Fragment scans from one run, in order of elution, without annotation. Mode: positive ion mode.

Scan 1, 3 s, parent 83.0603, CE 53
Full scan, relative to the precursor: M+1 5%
{"ms2": [[83.0604,100.0],[74.0966,32.9]]}

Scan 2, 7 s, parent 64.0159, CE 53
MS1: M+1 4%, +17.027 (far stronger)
{"ms2": [[64.0185,100.0],[61.7842,65.7],[57.9921,56.8],[50.3973,50.3],[59.2742,49.9],[57.4796,49.6],[60.8752,46.0],[58.5638,45.3],[60.0780,45.3],[62.2472,45.3],[57.7461,45.2],[57.9037,44.7],[53.4673,42.1],[54.7025,41.0]]}

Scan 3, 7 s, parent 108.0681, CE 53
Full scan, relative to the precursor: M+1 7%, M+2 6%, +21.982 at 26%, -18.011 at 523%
{"ms2": [[62.9999,100.0],[78.7364,43.1],[75.6989,33.5],[52.8053,29.5]]}

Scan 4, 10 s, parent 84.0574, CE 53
{"ms2": [[56.0498,100.0],[53.0027,53.5],[56.0094,41.9],[73.0800,39.5]]}

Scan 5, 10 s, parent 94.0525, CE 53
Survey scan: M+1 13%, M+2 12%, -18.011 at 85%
{"ms2": [[52.0186,100.0],[79.7258,80.8],[53.2735,65.8],[60.0052,64.5],[55.2622,63.9],[59.5596,62.3],[53.3371,58.0]]}

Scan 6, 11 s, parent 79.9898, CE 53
{"ms2": [[53.6364,100.0],[58.8835,98.3],[51.5828,94.4],[56.9012,86.0]]}

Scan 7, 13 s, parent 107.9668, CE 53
{"ms2": [[62.9998,100.0],[66.8957,27.9]]}

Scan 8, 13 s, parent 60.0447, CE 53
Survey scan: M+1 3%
{"ms2": [[60.0811,100.0],[60.0448,8.7]]}

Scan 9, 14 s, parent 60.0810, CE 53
{"ms2": [[60.0811,100.0],[60.0447,9.4]]}

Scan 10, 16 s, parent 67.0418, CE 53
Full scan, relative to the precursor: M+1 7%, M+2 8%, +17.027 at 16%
{"ms2": [[67.0420,100.0],[51.7735,59.1]]}

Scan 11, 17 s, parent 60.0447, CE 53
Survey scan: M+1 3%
{"ms2": [[50.6527,100.0]]}

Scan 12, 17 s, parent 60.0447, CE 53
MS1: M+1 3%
{"ms2": [[51.4860,100.0]]}

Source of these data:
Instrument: Thermo Q Exactive Orbitrap
Sample: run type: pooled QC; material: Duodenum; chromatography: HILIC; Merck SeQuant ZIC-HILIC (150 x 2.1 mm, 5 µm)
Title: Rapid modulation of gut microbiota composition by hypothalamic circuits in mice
